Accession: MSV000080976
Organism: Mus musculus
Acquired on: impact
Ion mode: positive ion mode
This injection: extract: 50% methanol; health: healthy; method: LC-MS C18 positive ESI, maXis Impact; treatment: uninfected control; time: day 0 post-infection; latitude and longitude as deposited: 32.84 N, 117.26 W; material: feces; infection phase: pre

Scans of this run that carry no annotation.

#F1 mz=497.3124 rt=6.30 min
m/z          I
-------------------------
131.075      71
165.095      68
184.077      162
230.120      67
333.243      90
335.189      88
353.200      85
367.219      195
368.221      67
385.230      96
461.294      162
461.795      114
495.308      1000
497.307      798

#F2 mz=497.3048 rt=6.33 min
m/z          I
-------------------------
131.073      71
165.095      83
184.077      90
327.196      61
333.243      60
335.192      47
349.204      53
353.203      54
367.217      212
461.291      172
461.792      118
462.297      45
495.309      1000
497.309      657

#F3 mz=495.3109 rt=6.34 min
m/z          I
-------------------------
165.095      105
184.076      86
327.196      80
333.240      79
335.191      43
353.201      43
355.191      36
367.220      127
385.229      41
411.251      59
461.293      117
461.794      79
493.311      60
495.307      1000

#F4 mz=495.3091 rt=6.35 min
m/z          I
-------------------------
165.094      87
184.077      77
327.192      74
333.243      67
335.190      55
353.200      46
367.219      101
385.229      50
411.257      44
461.291      98
461.791      52
493.287      51
493.318      51
495.310      1000

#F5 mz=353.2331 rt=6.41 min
m/z          I
-------------------------
95.088       106
109.105      157
121.104      147
133.106      129
135.120      109
145.105      106
149.137      169
161.137      153
165.095      133
179.038      1000
215.180      150
247.174      117
351.253      169
353.231      464

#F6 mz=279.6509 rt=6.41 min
m/z          I
-------------------------
86.102       157
95.091       144
104.111      551
112.995      179
125.004      173
131.005      215
136.935      273
154.944      254
162.950      175
180.960      259
184.077      1000
198.969      187
216.984      242
225.135      163

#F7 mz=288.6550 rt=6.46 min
m/z          I
-------------------------
191.075      72
217.056      50
218.061      100
233.083      1000
234.090      118
247.134      45

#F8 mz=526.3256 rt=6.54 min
m/z          I
-------------------------
126.027      25
131.075      101
142.029      22
165.095      56
181.085      29
201.099      75
222.131      40
230.121      64
259.142      24
490.314      311
490.815      257
491.316      58
524.300      31
526.324      1000

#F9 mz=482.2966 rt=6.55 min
m/z          I
-------------------------
131.073      123
149.136      50
165.091      51
189.131      67
201.100      58
308.298      931
309.300      232
446.289      285
446.790      142
447.295      57
463.290      57
479.277      103
480.287      60
482.299      1000

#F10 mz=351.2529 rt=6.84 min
m/z          I
-------------------------
98.980       108
109.104      80
116.989      132
123.047      161
172.980      84
179.037      83
190.992      91
193.118      85
202.127      85
231.095      81
261.104      114
335.191      221
349.238      772
351.252      1000

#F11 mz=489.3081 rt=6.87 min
m/z          I
-------------------------
95.091       44
105.076      30
119.090      30
131.075      40
149.103      31
159.120      26
165.098      41
401.185      37
433.245      29
453.299      75
453.799      65
460.312      35
487.376      103
489.307      1000

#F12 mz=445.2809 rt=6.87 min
m/z          I
-------------------------
145.104      99
149.098      135
151.079      153
161.137      99
165.095      150
174.095      120
189.130      93
194.110      142
201.102      164
230.121      238
409.269      245
409.771      113
425.346      109
445.281      1000

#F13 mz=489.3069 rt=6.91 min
m/z          I
-------------------------
103.045      45
149.139      40
165.094      141
453.294      53
453.796      76
454.297      49
486.319      45
487.296      63
487.341      151
489.307      1000

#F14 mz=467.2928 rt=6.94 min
m/z          I
-------------------------
149.102      50
155.016      46
163.151      37
189.130      36
337.208      34
465.302      201
467.292      1000

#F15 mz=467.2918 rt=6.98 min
m/z          I
-------------------------
133.103      59
135.120      54
155.013      99
290.137      61
292.302      97
293.306      57
331.174      56
346.206      51
427.285      109
429.300      67
447.298      47
465.300      123
467.292      1000

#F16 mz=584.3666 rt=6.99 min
m/z          I
-------------------------
103.078      29
117.098      19
131.074      119
133.091      21
201.101      26
230.117      24
259.142      25
548.356      290
548.857      185
549.359      52
549.867      22
581.366      43
582.367      27
584.366      1000

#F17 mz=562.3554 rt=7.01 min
m/z          I
-------------------------
103.082      24
131.075      125
132.082      18
201.100      46
230.121      31
253.218      17
497.314      15
517.328      15
526.344      314
526.847      174
527.349      66
559.309      17
559.349      17
562.354      1000

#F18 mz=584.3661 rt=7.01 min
m/z          I
-------------------------
103.079      19
117.095      24
131.074      91
132.079      17
133.092      19
175.134      16
201.098      30
519.335      15
548.356      275
548.860      165
549.355      68
549.867      21
581.365      50
584.365      1000

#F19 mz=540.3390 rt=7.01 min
m/z          I
-------------------------
89.063       19
117.094      17
131.075      107
133.090      20
181.084      19
201.101      41
230.119      25
504.331      246
504.830      154
505.334      78
505.834      20
537.338      65
538.442      19
540.340      1000

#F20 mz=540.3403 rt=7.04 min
m/z          I
-------------------------
103.081      20
131.074      45
230.123      12
242.287      12
259.143      13
497.361      11
504.330      171
504.833      113
505.331      37
511.330      12
521.330      13
537.334      34
538.347      13
540.341      1000

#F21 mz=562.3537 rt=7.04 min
m/z          I
-------------------------
117.096      30
131.074      40
175.137      22
201.098      19
259.139      17
307.227      13
347.178      15
526.343      193
526.784      16
526.847      92
527.348      47
559.313      14
559.357      19
562.354      1000

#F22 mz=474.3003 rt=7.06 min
m/z          I
-------------------------
95.091       38
121.106      38
131.074      61
135.122      40
149.100      34
149.138      35
165.094      235
201.100      44
205.125      63
230.119      57
438.289      353
438.792      234
439.292      64
474.301      1000

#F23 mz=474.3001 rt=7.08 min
m/z          I
-------------------------
95.091       75
131.074      64
135.123      44
165.095      244
174.094      48
181.084      34
191.111      36
201.101      42
205.124      36
438.236      34
438.289      400
438.792      215
439.289      65
474.301      1000

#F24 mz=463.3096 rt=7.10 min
m/z          I
-------------------------
120.082      78
121.107      83
131.073      279
145.106      73
151.079      1000
152.081      124
165.095      193
177.097      90
191.108      108
205.126      82
433.261      80
451.281      139
460.337      255
461.325      90

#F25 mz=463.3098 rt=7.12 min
m/z          I
-------------------------
103.078      58
131.075      215
149.098      81
151.079      1000
152.083      81
165.094      144
191.113      83
205.125      76
403.234      65
415.253      55
425.315      62
451.270      86
460.332      240
461.278      110

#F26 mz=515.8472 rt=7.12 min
m/z          I
-------------------------
117.097      388
131.074      228
175.140      275
189.167      228
317.162      250
375.202      272
482.316      1000
482.809      555
489.328      505
489.829      275
491.281      481
513.323      684
513.353      689
514.263      508

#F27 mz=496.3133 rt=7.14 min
m/z          I
-------------------------
107.088      18
131.076      21
155.013      23
165.096      16
230.121      19
447.278      16
460.301      34
460.804      18
467.310      18
477.295      19
493.295      31
494.283      14
494.344      27
496.312      1000

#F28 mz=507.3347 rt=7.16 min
m/z          I
-------------------------
104.112      54
131.073      54
145.091      98
433.240      50
459.317      91
469.298      61
474.301      40
477.335      126
487.309      137
488.312      56
504.298      133
504.363      71
504.802      50
505.320      1000

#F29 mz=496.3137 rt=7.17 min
m/z          I
-------------------------
124.049      10
135.118      9
155.016      26
252.138      10
459.353      11
460.313      15
460.817      12
467.307      27
467.822      17
477.302      10
493.296      28
493.344      10
494.305      13
496.314      1000

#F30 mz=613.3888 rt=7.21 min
m/z          I
-------------------------
103.081      27
117.095      12
131.075      147
230.120      16
259.146      17
385.227      13
577.378      203
577.877      146
578.382      56
578.886      18
610.396      15
611.325      15
611.400      17
613.388      1000
